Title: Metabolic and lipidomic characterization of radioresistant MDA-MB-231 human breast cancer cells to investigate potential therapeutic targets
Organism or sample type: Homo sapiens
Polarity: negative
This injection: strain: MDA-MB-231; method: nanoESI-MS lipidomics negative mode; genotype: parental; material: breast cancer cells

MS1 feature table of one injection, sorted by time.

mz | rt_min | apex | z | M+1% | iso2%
746.5 | 0.23 | 2.8e3 | - | - | -
844.5 | 0.23 | 2.8e3 | - | - | -
648.0 | 0.23 | 2.6e3 | 1 | 60 | -
1088.4 | 0.23 | 2.4e3 | - | - | -
1042.9 | 0.23 | 2.3e3 | - | - | -
628.3 | 0.23 | 2.2e3 | - | - | -
986.6 | 0.23 | 2.1e3 | - | - | -
1084.1 | 0.23 | 1.7e3 | - | - | -
1034.9 | 0.23 | 1.6e3 | - | - | -
600.2 | 0.23 | 4.0e3 | - | - | -
598.0 | 0.23 | 3.5e3 | - | - | -
775.7 | 0.23 | 3.4e3 | - | - | -
857.5 | 0.23 | 2.9e3 | - | - | -
816.5 | 0.23 | 2.7e3 | 1 | 50 | -
626.4 | 0.23 | 2.3e3 | - | - | -
666.2 | 0.23 | 2.1e3 | - | - | -
648.4 | 0.23 | 2.0e3 | - | - | -
1063.5 | 0.23 | 2.0e3 | - | - | -
1015.7 | 0.23 | 2.0e3 | - | - | -
813.3 | 0.23 | 1.9e3 | - | - | -
838.4 | 0.23 | 1.9e3 | - | - | -
817.4 | 0.23 | 1.9e3 | - | - | -
1013.3 | 0.23 | 1.9e3 | - | - | -
840.4 | 0.23 | 1.8e3 | - | - | -
654.4 | 0.23 | 1.8e3 | - | - | -
767.5 | 0.23 | 1.8e3 | - | - | -
1095.4 | 0.23 | 1.7e3 | - | - | -
1034.5 | 0.23 | 1.6e3 | - | - | -
605.0 | 0.23 | 1.6e3 | - | - | -
1091.2 | 0.23 | 1.3e3 | - | - | -
1038.6 | 0.24 | 2.8e3 | - | - | -
1013.4 | 0.24 | 2.5e3 | - | - | -
624.1 | 0.24 | 2.4e3 | - | - | -
625.7 | 0.24 | 2.2e3 | - | - | -
831.1 | 0.24 | 2.2e3 | - | - | -
1054.7 | 0.24 | 1.9e3 | 1 | 99 | -
782.9 | 0.24 | 1.9e3 | - | - | -
1077.8 | 0.24 | 1.9e3 | - | - | -
602.3 | 0.24 | 1.8e3 | - | - | -
656.4 | 0.24 | 1.6e3 | - | - | -
772.4 | 0.24 | 1.5e3 | - | - | -
742.7 | 0.24 | 1.5e3 | - | - | -
784.0 | 0.24 | 4.2e3 | - | - | -
591.3 | 0.24 | 4.0e3 | - | - | -
791.4 | 0.24 | 3.3e3 | - | - | -
774.5 | 0.24 | 2.8e3 | - | - | -
1064.1 | 0.24 | 2.5e3 | - | - | -
568.8 | 0.24 | 2.1e3 | - | - | -
1086.4 | 0.24 | 2.1e3 | - | - | -
483.2 | 0.24 | 1.8e3 | - | - | -
637.8 | 0.24 | 1.8e3 | - | - | -
676.5 | 0.24 | 1.7e3 | - | - | -
871.5 | 0.24 | 1.6e3 | - | - | -
875.3 | 0.24 | 1.5e3 | - | - | -
1083.6 | 0.24 | 1.4e3 | - | - | -
590.0 | 0.24 | 4.2e3 | - | - | -
633.1 | 0.24 | 4.1e3 | - | - | -
533.9 | 0.24 | 3.8e3 | - | - | -
1038.1 | 0.24 | 3.3e3 | - | - | -
540.4 | 0.24 | 2.8e3 | - | - | -
532.8 | 0.24 | 2.7e3 | - | - | -
745.6 | 0.24 | 2.7e3 | - | - | -
1059.8 | 0.24 | 2.5e3 | - | - | -
553.0 | 0.24 | 2.4e3 | - | - | -
811.5 | 0.24 | 2.4e3 | - | - | -
1069.9 | 0.24 | 2.4e3 | - | - | -
1087.6 | 0.24 | 2.3e3 | - | - | -
1030.6 | 0.24 | 2.3e3 | - | - | -
1062.1 | 0.24 | 2.3e3 | - | - | -
571.2 | 0.24 | 2.2e3 | - | - | -
1060.2 | 0.24 | 1.9e3 | - | - | -
1079.7 | 0.24 | 1.6e3 | - | - | -
884.9 | 0.24 | 1.4e3 | - | - | -
888.6 | 0.24 | 4.0e3 | - | - | -
1040.6 | 0.24 | 3.4e3 | - | - | -
833.2 | 0.24 | 3.1e3 | - | - | -
641.0 | 0.24 | 2.9e3 | - | - | -
633.5 | 0.24 | 2.8e3 | - | - | -
777.5 | 0.24 | 2.1e3 | - | - | -
782.3 | 0.24 | 1.9e3 | - | - | -
1097.1 | 0.24 | 1.8e3 | 1 | 73 | -
1084.8 | 0.24 | 1.8e3 | - | - | -
646.9 | 0.24 | 1.7e3 | - | - | -
884.6 | 0.24 | 1.6e3 | - | - | -
1011.5 | 0.24 | 1.6e3 | - | - | -
834.6 | 0.24 | 3.6e3 | - | - | -
600.6 | 0.24 | 3.4e3 | - | - | -
615.2 | 0.24 | 2.8e3 | - | - | -
620.3 | 0.24 | 2.6e3 | - | - | -
862.6 | 0.24 | 2.5e3 | - | - | -
633.5 | 0.24 | 2.2e3 | - | - | -
506.8 | 0.24 | 2.1e3 | - | - | -
1095.7 | 0.24 | 2.0e3 | - | - | -
508.1 | 0.24 | 2.0e3 | - | - | -
621.3 | 0.24 | 1.8e3 | - | - | -
482.5 | 0.24 | 1.7e3 | - | - | -
1011.7 | 0.24 | 1.7e3 | - | - | -
660.5 | 0.24 | 1.3e3 | - | - | -
1026.4 | 0.24 | 1.3e3 | - | - | -
1113.3 | 0.24 | 1.3e3 | - | - | -
831.9 | 0.25 | 3.0e3 | - | - | -
598.6 | 0.25 | 2.4e3 | - | - | -
639.2 | 0.25 | 2.3e3 | - | - | -
732.2 | 0.25 | 2.3e3 | - | - | -
764.5 | 0.25 | 2.3e3 | - | - | -
636.5 | 0.25 | 2.3e3 | - | - | -
622.2 | 0.25 | 2.2e3 | - | - | -
693.5 | 0.25 | 2.0e3 | - | - | -
846.4 | 0.25 | 1.9e3 | - | - | -
640.7 | 0.25 | 1.9e3 | - | - | -
840.4 | 0.25 | 1.8e3 | - | - | -
643.2 | 0.25 | 1.8e3 | - | - | -
811.9 | 0.25 | 1.7e3 | - | - | -
1012.6 | 0.25 | 2.6e3 | 1 | 78 | -
1069.2 | 0.25 | 2.5e3 | - | - | -
889.1 | 0.25 | 2.4e3 | - | - | -
507.3 | 0.25 | 2.4e3 | - | - | -
629.9 | 0.25 | 2.1e3 | - | - | -
844.8 | 0.25 | 2.0e3 | - | - | -
1095.1 | 0.25 | 1.8e3 | - | - | -
644.1 | 0.25 | 1.7e3 | - | - | -
1035.4 | 0.25 | 1.7e3 | - | - | -
869.6 | 0.25 | 1.5e3 | - | - | -
525.2 | 0.25 | 1.4e3 | - | - | -
837.5 | 0.25 | 3.8e3 | - | - | -
614.7 | 0.25 | 3.0e3 | - | - | -
834.9 | 0.25 | 2.8e3 | - | - | -
1014.5 | 0.25 | 2.7e3 | - | - | -
773.6 | 0.25 | 2.5e3 | - | - | -
1059.3 | 0.25 | 2.4e3 | - | - | -
1012.2 | 0.25 | 2.4e3 | - | - | -
720.6 | 0.25 | 2.0e3 | - | - | -
658.2 | 0.25 | 1.5e3 | - | - | -
1083.1 | 0.25 | 1.4e3 | - | - | -
1038.4 | 0.25 | 3.3e3 | - | - | -
641.9 | 0.25 | 2.8e3 | - | - | -
793.4 | 0.25 | 2.2e3 | 1 | 79 | -
716.6 | 0.25 | 2.2e3 | - | - | -
830.1 | 0.25 | 2.2e3 | - | - | -
631.6 | 0.25 | 2.1e3 | - | - | -
842.6 | 0.25 | 2.0e3 | - | - | -
751.4 | 0.25 | 1.8e3 | - | - | -
523.2 | 0.25 | 1.7e3 | - | - | -
645.0 | 0.25 | 1.6e3 | - | - | -
522.2 | 0.25 | 1.5e3 | - | - | -
864.6 | 0.25 | 4.0e3 | 1 | 44 | -
806.8 | 0.25 | 3.4e3 | - | - | -
831.6 | 0.25 | 3.4e3 | 1 | 68 | -
1066.3 | 0.25 | 3.1e3 | - | - | -
746.7 | 0.25 | 3.0e3 | - | - | -
749.6 | 0.25 | 2.9e3 | - | - | -
630.7 | 0.25 | 2.8e3 | - | - | -
601.2 | 0.25 | 2.3e3 | - | - | -
619.1 | 0.25 | 2.3e3 | - | - | -
626.4 | 0.25 | 2.2e3 | - | - | -
556.0 | 0.25 | 2.0e3 | - | - | -
1069.6 | 0.25 | 1.9e3 | - | - | -
554.3 | 0.25 | 1.9e3 | - | - | -
841.5 | 0.25 | 1.9e3 | - | - | -
1041.0 | 0.25 | 1.9e3 | - | - | -
732.4 | 0.25 | 1.9e3 | - | - | -
1072.3 | 0.25 | 1.8e3 | - | - | -
877.4 | 0.25 | 1.6e3 | - | - | -
1034.8 | 0.25 | 1.5e3 | - | - | -
775.1 | 0.25 | 1.4e3 | - | - | -
483.8 | 0.25 | 1.3e3 | - | - | -
659.9 | 0.25 | 1.3e3 | - | - | -
552.1 | 0.26 | 4.1e3 | - | - | -
581.0 | 0.26 | 3.5e3 | - | - | -
1091.4 | 0.26 | 2.8e3 | - | - | -
838.6 | 0.26 | 2.8e3 | - | - | -
721.6 | 0.26 | 2.7e3 | - | - | -
634.8 | 0.26 | 2.4e3 | - | - | -
849.7 | 0.26 | 2.2e3 | - | - | -
777.6 | 0.26 | 1.9e3 | - | - | -
873.5 | 0.26 | 1.8e3 | - | - | -
653.4 | 0.26 | 1.8e3 | - | - | -
847.5 | 0.26 | 1.4e3 | - | - | -
838.1 | 0.26 | 1.4e3 | - | - | -
1054.1 | 0.26 | 1.4e3 | - | - | -
782.5 | 0.26 | 1.3e3 | - | - | -
632.1 | 0.26 | 3.3e3 | - | - | -
762.3 | 0.26 | 3.2e3 | - | - | -
1052.8 | 0.26 | 2.2e3 | - | - | -
604.8 | 0.26 | 1.7e3 | - | - | -
1085.5 | 0.26 | 1.5e3 | - | - | -
595.6 | 0.26 | 4.1e3 | - | - | -
632.2 | 0.26 | 3.8e3 | - | - | -
812.5 | 0.26 | 2.7e3 | - | - | -
1087.3 | 0.26 | 2.5e3 | - | - | -
1012.4 | 0.26 | 2.4e3 | - | - | -
1057.8 | 0.26 | 2.3e3 | - | - | -
765.5 | 0.26 | 1.9e3 | - | - | -
1062.4 | 0.26 | 1.9e3 | - | - | -
483.1 | 0.26 | 1.7e3 | - | - | -
875.2 | 0.26 | 1.7e3 | - | - | -
771.6 | 0.26 | 1.7e3 | - | - | -
1088.8 | 0.26 | 1.5e3 | - | - | -
1028.7 | 0.26 | 1.5e3 | - | - | -
900.8 | 0.26 | 1.4e3 | 1 | 90 | -
648.2 | 0.26 | 2.5e3 | - | - | -
1042.3 | 0.26 | 2.2e3 | 1 | 78 | -
1052.4 | 0.26 | 2.1e3 | - | - | -
646.1 | 0.26 | 1.9e3 | - | - | -
655.0 | 0.26 | 1.8e3 | - | - | -
829.5 | 0.26 | 1.6e3 | - | - | -
656.8 | 0.26 | 1.6e3 | - | - | -
824.5 | 0.26 | 1.5e3 | - | - | -
874.6 | 0.26 | 1.5e3 | - | - | -
510.2 | 0.27 | 3.3e3 | - | - | -
861.4 | 0.27 | 3.1e3 | - | - | -
575.7 | 0.27 | 2.8e3 | - | - | -
1070.3 | 0.27 | 2.6e3 | 1 | 60 | -
624.1 | 0.27 | 2.4e3 | - | - | -
1037.7 | 0.27 | 2.2e3 | - | - | -
1035.8 | 0.27 | 2.0e3 | - | - | -
570.5 | 0.27 | 2.0e3 | - | - | -
1030.2 | 0.27 | 2.0e3 | - | - | -
404.2 | 0.27 | 1.8e3 | - | - | -
672.1 | 0.27 | 1.4e3 | - | - | -
860.7 | 0.27 | 1.4e3 | - | - | -
836.6 | 0.27 | 4.1e3 | - | - | -
834.2 | 0.27 | 3.3e3 | - | - | -
889.5 | 0.27 | 3.2e3 | - | - | -
722.6 | 0.27 | 3.0e3 | - | - | -
805.4 | 0.27 | 2.9e3 | - | - | -
744.6 | 0.27 | 2.5e3 | - | - | -
764.5 | 0.27 | 2.3e3 | - | - | -
1044.0 | 0.27 | 2.1e3 | - | - | -
1085.1 | 0.27 | 1.8e3 | - | - | -
858.8 | 0.27 | 1.8e3 | - | - | -
525.0 | 0.27 | 1.7e3 | - | - | -
650.2 | 0.27 | 1.4e3 | - | - | -
819.4 | 0.27 | 3.5e3 | 1 | 62 | -
750.7 | 0.27 | 3.0e3 | - | - | -
783.4 | 0.27 | 2.8e3 | - | - | -
865.8 | 0.27 | 2.7e3 | - | - | -
766.4 | 0.27 | 2.4e3 | - | - | -
1069.2 | 0.27 | 2.3e3 | - | - | -
1059.0 | 0.27 | 1.9e3 | - | - | -
637.2 | 0.27 | 1.9e3 | - | - | -
803.7 | 0.27 | 1.8e3 | - | - | -
637.6 | 0.27 | 1.5e3 | - | - | -
891.7 | 0.27 | 1.5e3 | - | - | -
1049.9 | 0.27 | 1.5e3 | - | - | -
629.3 | 0.27 | 1.5e3 | - | - | -
621.8 | 0.27 | 1.4e3 | - | - | -
826.4 | 0.27 | 1.3e3 | - | - | -
1051.7 | 0.27 | 1.3e3 | - | - | -
745.6 | 0.27 | 3.0e3 | - | - | -
508.0 | 0.27 | 2.4e3 | - | - | -
557.6 | 0.27 | 2.4e3 | - | - | -
865.5 | 0.27 | 2.2e3 | - | - | -
628.2 | 0.27 | 1.9e3 | - | - | -
813.3 | 0.27 | 1.9e3 | - | - | -
732.3 | 0.27 | 1.8e3 | - | - | -
1085.8 | 0.27 | 1.7e3 | - | - | -
1000.5 | 0.27 | 1.6e3 | - | - | -
627.5 | 0.27 | 1.5e3 | - | - | -
784.9 | 0.27 | 3.9e3 | - | - | -
614.2 | 0.27 | 3.1e3 | - | - | -
631.8 | 0.27 | 3.0e3 | - | - | -
1064.8 | 0.27 | 3.0e3 | - | - | -
626.0 | 0.27 | 2.9e3 | - | - | -
540.0 | 0.27 | 2.6e3 | 1 | 52 | -
643.4 | 0.27 | 2.6e3 | - | - | -
744.6 | 0.27 | 2.3e3 | - | - | -
1043.4 | 0.27 | 2.2e3 | - | - | -
637.2 | 0.27 | 2.0e3 | - | - | -
732.5 | 0.27 | 1.7e3 | - | - | -
624.7 | 0.27 | 1.7e3 | - | - | -
830.7 | 0.27 | 1.6e3 | - | - | -
654.0 | 0.27 | 1.5e3 | - | - | -
580.2 | 0.28 | 3.9e3 | - | - | -
1039.7 | 0.28 | 3.7e3 | - | - | -
599.9 | 0.28 | 3.6e3 | - | - | -
842.6 | 0.28 | 3.1e3 | - | - | -
577.2 | 0.28 | 3.1e3 | - | - | -
883.5 | 0.28 | 2.9e3 | - | - | -
1066.1 | 0.28 | 2.8e3 | - | - | -
859.6 | 0.28 | 2.5e3 | - | - | -
805.8 | 0.28 | 2.4e3 | - | - | -
648.1 | 0.28 | 2.0e3 | - | - | -
802.5 | 0.28 | 1.8e3 | - | - | -
660.8 | 0.28 | 1.5e3 | - | - | -
1099.3 | 0.28 | 1.4e3 | - | - | -
984.7 | 0.28 | 1.3e3 | - | - | -
590.1 | 0.28 | 4.2e3 | - | - | -
888.7 | 0.28 | 3.8e3 | - | - | -
616.5 | 0.28 | 3.4e3 | - | - | -
913.6 | 0.28 | 3.1e3 | - | - | -
1014.5 | 0.28 | 2.7e3 | - | - | -
553.1 | 0.28 | 2.6e3 | - | - | -
911.6 | 0.28 | 2.5e3 | - | - | -
1060.5 | 0.28 | 2.4e3 | 1 | 80 | -
756.1 | 0.28 | 2.3e3 | 1 | 73 | -
1089.2 | 0.28 | 2.3e3 | - | - | -
1029.5 | 0.28 | 2.2e3 | - | - | -
746.9 | 0.28 | 2.1e3 | - | - | -
1112.3 | 0.28 | 1.8e3 | - | - | -
1092.5 | 0.28 | 1.8e3 | 1 | 82 | -
734.1 | 0.28 | 1.8e3 | - | - | -
866.4 | 0.28 | 1.8e3 | - | - | -
1072.4 | 0.28 | 1.7e3 | - | - | -
1035.8 | 0.28 | 1.5e3 | - | - | -
532.1 | 0.28 | 1.5e3 | - | - | -
1091.6 | 0.28 | 1.5e3 | - | - | -
508.6 | 0.28 | 3.9e3 | - | - | -
832.9 | 0.28 | 3.4e3 | - | - | -
650.1 | 0.28 | 2.1e3 | - | - | -
553.2 | 0.28 | 2.0e3 | - | - | -
1059.9 | 0.28 | 1.9e3 | - | - | -
814.7 | 0.28 | 1.9e3 | - | - | -
1013.6 | 0.28 | 1.9e3 | - | - | -
1086.9 | 0.28 | 1.7e3 | - | - | -
1094.7 | 0.28 | 1.6e3 | - | - | -
911.7 | 0.28 | 1.6e3 | - | - | -
605.7 | 0.28 | 1.4e3 | - | - | -
1048.6 | 0.28 | 1.3e3 | - | - | -
887.3 | 0.28 | 3.5e3 | - | - | -
776.7 | 0.28 | 2.9e3 | - | - | -
1036.3 | 0.28 | 2.1e3 | - | - | -
601.0 | 0.28 | 2.1e3 | - | - | -
1060.4 | 0.28 | 2.1e3 | - | - | -
644.4 | 0.28 | 1.7e3 | - | - | -
782.8 | 0.28 | 1.7e3 | - | - | -
605.1 | 0.28 | 1.6e3 | - | - | -
1097.6 | 0.28 | 1.6e3 | - | - | -
636.7 | 0.28 | 1.5e3 | - | - | -
507.2 | 0.28 | 3.2e3 | - | - | -
774.5 | 0.28 | 3.0e3 | - | - | -
579.1 | 0.28 | 2.9e3 | - | - | -
512.3 | 0.28 | 2.8e3 | - | - | -
1067.2 | 0.28 | 2.4e3 | - | - | -
830.4 | 0.28 | 2.2e3 | - | - | -
817.6 | 0.28 | 2.2e3 | - | - | -
1085.3 | 0.28 | 1.8e3 | - | - | -
1026.5 | 0.28 | 1.7e3 | - | - | -
647.2 | 0.28 | 1.6e3 | - | - | -
1113.6 | 0.28 | 1.5e3 | - | - | -
654.9 | 0.28 | 1.5e3 | - | - | -
1029.0 | 0.28 | 1.4e3 | - | - | -
1080.1 | 0.28 | 1.3e3 | - | - | -
510.8 | 0.29 | 3.9e3 | - | - | -
864.6 | 0.29 | 3.8e3 | - | - | -
862.6 | 0.29 | 2.9e3 | - | - | -
1012.6 | 0.29 | 2.6e3 | - | - | -
484.2 | 0.29 | 2.5e3 | - | - | -
1042.0 | 0.29 | 2.0e3 | - | - | -
1087.7 | 0.29 | 1.9e3 | - | - | -
1096.9 | 0.29 | 1.8e3 | - | - | -
638.4 | 0.29 | 1.7e3 | - | - | -
870.4 | 0.29 | 1.7e3 | - | - | -
612.6 | 0.29 | 4.0e3 | - | - | -
589.4 | 0.29 | 3.9e3 | - | - | -
857.6 | 0.29 | 2.7e3 | - | - | -
620.1 | 0.29 | 2.6e3 | - | - | -
649.1 | 0.29 | 2.4e3 | - | - | -
1086.0 | 0.29 | 1.9e3 | - | - | -
693.6 | 0.29 | 1.8e3 | - | - | -
575.0 | 0.29 | 1.7e3 | - | - | -
1090.6 | 0.29 | 1.7e3 | - | - | -
1096.2 | 0.29 | 1.5e3 | - | - | -
1053.5 | 0.29 | 1.5e3 | - | - | -
868.3 | 0.29 | 1.4e3 | - | - | -
1093.9 | 0.29 | 1.4e3 | - | - | -
732.4 | 0.29 | 3.0e3 | - | - | -
816.4 | 0.29 | 2.8e3 | - | - | -
598.9 | 0.29 | 2.7e3 | - | - | -
638.0 | 0.29 | 2.6e3 | - | - | -
1035.9 | 0.29 | 2.0e3 | - | - | -
621.0 | 0.29 | 1.9e3 | - | - | -
642.7 | 0.29 | 1.9e3 | - | - | -
764.6 | 0.29 | 1.9e3 | - | - | -
1056.5 | 0.29 | 1.8e3 | 1 | 90 | -
736.5 | 0.29 | 1.8e3 | - | - | -
1009.8 | 0.29 | 1.4e3 | - | - | -
837.6 | 0.29 | 3.8e3 | - | - | -
626.1 | 0.29 | 3.0e3 | - | - | -
632.4 | 0.29 | 2.6e3 | - | - | -
621.7 | 0.29 | 2.3e3 | - | - | -
778.5 | 0.29 | 2.3e3 | - | - | -
1070.6 | 0.29 | 2.1e3 | 1 | 82 | -
767.5 | 0.29 | 2.0e3 | - | - | -
763.4 | 0.29 | 1.9e3 | - | - | -
1083.5 | 0.29 | 1.8e3 | 1 | 102 | -
638.9 | 0.29 | 1.8e3 | - | - | -
912.6 | 0.29 | 1.7e3 | - | - | -
621.7 | 0.29 | 1.6e3 | - | - | -
660.3 | 0.29 | 1.5e3 | - | - | -
658.5 | 0.29 | 1.4e3 | - | - | -
404.2 | 0.29 | 1.3e3 | - | - | -
617.1 | 0.30 | 4.0e3 | - | - | -
721.7 | 0.30 | 3.5e3 | - | - | -
774.5 | 0.30 | 3.4e3 | - | - | -
883.6 | 0.30 | 3.4e3 | - | - | -
791.6 | 0.30 | 3.1e3 | - | - | -
551.2 | 0.30 | 2.8e3 | - | - | -
548.1 | 0.30 | 2.3e3 | - | - | -
623.2 | 0.30 | 2.1e3 | - | - | -
